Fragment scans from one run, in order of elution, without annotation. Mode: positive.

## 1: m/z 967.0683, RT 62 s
main peaks [25-100%]	922.0073
other peaks [0-25%]	550.6357,652.4919,653.1623,736.6153,752.7805,777.6124,832.6096,834.6356,838.6951,866.0348,922.9579,923.0148,923.1106

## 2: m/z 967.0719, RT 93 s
main peaks [25-100%]	922.0103
other peaks [0-25%]	80.9514,82.9398,254.8271,544.7601,647.1661,659.0688,694.0079,796.6410,798.9262,822.6135,922.1447,923.0167,926.7501

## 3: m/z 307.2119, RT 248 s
main peaks [25-100%]	121.0146,137.0092,153.0036,171.0134
other peaks [0-25%]	104.9828,118.9987,132.9628,138.9874,139.0088,155.0198,156.9976,157.0186,172.0191,189.0272

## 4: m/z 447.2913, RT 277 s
main peaks [25-100%]	447.2908
other peaks [0-25%]	84.0879,107.9890,116.0670,127.0758,141.0960,149.0588,169.0757,174.0617,207.0672,256.9354,287.0355,297.1422,385.0086

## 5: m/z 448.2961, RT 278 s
main peaks [25-100%]	86.0957,136.0697,173.1058,189.1073,218.9729,221.0457,253.0311,255.1382,262.0106,300.0930,342.0549,352.2101,416.8853,448.2973

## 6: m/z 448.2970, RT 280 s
main peaks [25-100%]	101.9489,177.1304,190.9652,229.0763,240.0047,277.0009,302.1349,321.1028,350.9538,351.1736,393.2273,407.7829,446.2878,448.2946

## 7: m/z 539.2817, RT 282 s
main peaks [25-100%]	148.0043,378.2402,395.2567,413.2660,484.2516
other peaks [0-25%]	174.0733,229.1547,231.8861,309.0153,396.2609,466.1926,485.1551,485.2408,503.2737

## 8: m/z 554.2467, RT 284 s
main peaks [25-100%]	484.2517,502.2550,554.2441
other peaks [0-25%]	148.0029,209.1118,237.0974,283.9388,300.1206,413.2669,520.2773,536.2319,536.2680,537.2537,539.2822

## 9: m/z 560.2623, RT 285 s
main peaks [25-100%]	560.2617
other peaks [0-25%]	84.9596,101.0617,102.0694,135.0028,199.1746,287.1601,319.2072,329.8424,398.9361,441.0128,444.2666,539.2115,558.2433

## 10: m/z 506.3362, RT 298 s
main peaks [25-100%]	244.2764,269.1339,270.9207,373.2039,506.3358
other peaks [0-25%]	125.0981,164.9269,172.0559,200.9965,211.1402,267.1905,391.8567,458.0731,503.2681

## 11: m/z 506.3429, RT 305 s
main peaks [25-100%]	117.9574,135.0838,188.9599,193.1252,201.1575,255.1099,264.2841,321.1424,337.0844,363.9803,369.0532,417.0642,470.1974,503.3196

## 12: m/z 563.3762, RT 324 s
main peaks [25-100%]	563.3752
other peaks [0-25%]	95.0820,141.0467,141.0680,225.0182,244.1124,249.1509,265.1447,288.8643,369.0001,370.0892,491.8340,522.3641,561.3895

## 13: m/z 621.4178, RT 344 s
main peaks [25-100%]	621.4177
other peaks [0-25%]	102.0594,113.0312,117.9960,255.9868,261.1490,353.9658,451.1944,475.0112,485.9436,504.0849,519.1924,525.1520,608.3281

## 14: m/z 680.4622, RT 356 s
main peaks [25-100%]	680.4636
other peaks [0-25%]	184.0774,195.0331,252.7973,321.0425,339.2337,399.0832,402.2026,417.2345,438.1956,442.7472,449.9960,453.2065,465.9652

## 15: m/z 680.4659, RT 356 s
main peaks [25-100%]	680.4642
other peaks [0-25%]	177.1121,179.0513,237.0149,286.9953,287.0997,295.1618,342.8204,355.8422,374.2381,420.8931,439.2700,492.1113,618.1934

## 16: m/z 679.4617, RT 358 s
main peaks [25-100%]	679.4609
other peaks [0-25%]	135.0054,160.0395,184.0654,254.0792,301.1791,316.9175,338.1988,357.0208,386.1607,434.9688,492.9189,534.2892,658.7537

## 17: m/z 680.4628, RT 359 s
main peaks [25-100%]	680.4636
other peaks [0-25%]	99.9877,117.0933,207.0934,214.1408,281.9933,310.8638,332.1328,349.2439,352.9911,402.9214,459.9654,518.2880,601.0313

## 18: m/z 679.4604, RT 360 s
main peaks [25-100%]	679.4590
other peaks [0-25%]	116.0801,124.9383,139.9323,149.0979,185.1647,209.1150,251.1978,357.1787,389.9043,393.0350,465.0867,521.1562,539.0233

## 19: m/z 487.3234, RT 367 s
main peaks [25-100%]	487.3226
other peaks [0-25%]	105.0735,124.9914,126.1029,159.0776,168.0098,172.9411,175.0282,185.0075,216.0968,263.0735,298.0509,339.0030,445.2820

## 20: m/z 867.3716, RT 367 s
main peaks [25-100%]	453.1656,454.1716
other peaks [0-25%]	184.0543,184.0732,230.1125,309.1655,359.1267,381.1296,401.2622,427.1021,437.2013,440.2117,454.2437,579.1083

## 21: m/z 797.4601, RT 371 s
main peaks [25-100%]	437.1931,438.1986
other peaks [0-25%]	304.1119,330.1754,381.2396,382.2413,385.2514,439.2044,446.7726,448.8422,630.1281,653.9263,669.2240,758.1917

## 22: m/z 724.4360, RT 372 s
main peaks [25-100%]	437.1945,438.1951
other peaks [0-25%]	119.0814,184.0760,197.0092,246.9653,398.0714,437.7423,438.2581,439.1911,481.2357,565.3758,617.0077,617.9956

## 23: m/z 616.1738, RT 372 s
main peaks [25-100%]	557.1641,616.1720
other peaks [0-25%]	111.0408,177.1261,184.0760,185.1510,189.0146,199.1719,236.9536,355.1263,386.0667,517.0930,558.1647,614.1722

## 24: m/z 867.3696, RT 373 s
main peaks [25-100%]	453.1675,454.1692
other peaks [0-25%]	131.0002,197.1207,212.1004,233.1682,329.2470,380.0516,454.1282,455.1700,455.5326,456.1739,571.2991,702.9760

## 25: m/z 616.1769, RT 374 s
main peaks [25-100%]	437.1959,616.1760
other peaks [0-25%]	124.0885,213.1119,220.9630,234.0980,241.2012,329.1208,394.0201,405.0380,556.1914,557.1637,558.1629,614.3979

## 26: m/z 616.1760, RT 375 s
main peaks [25-100%]	557.1625,616.1756
other peaks [0-25%]	82.9507,289.0330,323.1190,437.1839,437.2725,438.1901,439.2200,544.5891,555.1738,558.1667,602.1567,603.4109

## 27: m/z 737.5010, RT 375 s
main peaks [25-100%]	437.1942,737.4994
other peaks [0-25%]	117.0888,141.0159,142.9511,215.0638,292.2354,354.0370,369.1831,402.2188,438.1952,439.1950,533.7881,619.0092

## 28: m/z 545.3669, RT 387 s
main peaks [25-100%]	545.3643
other peaks [0-25%]	124.9939,126.0897,207.9983,228.9926,239.0792,248.1072,368.3627,373.2778,399.0045,399.3341,451.2500,461.0145,503.3264

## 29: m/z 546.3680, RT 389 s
main peaks [25-100%]	103.0379,120.0914,135.1140,221.0166,250.9143,271.0228,281.1026,290.1428,369.1376,433.1839,485.2654,503.3048,532.5356,546.3728

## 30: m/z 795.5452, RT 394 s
main peaks [25-100%]	795.5418
other peaks [0-25%]	89.0592,104.0553,117.0909,140.0616,184.0762,191.0233,207.0389,235.1824,311.9790,326.1026,437.1785,526.2328,590.3282

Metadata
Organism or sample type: Mus musculus
Mass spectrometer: maXis
Sex: female
Health: healthy
Genotype: specific pathogen free
Extract: ethanol-water (9:1)
Method: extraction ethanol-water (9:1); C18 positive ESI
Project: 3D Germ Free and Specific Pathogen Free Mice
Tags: mouse
MassIVE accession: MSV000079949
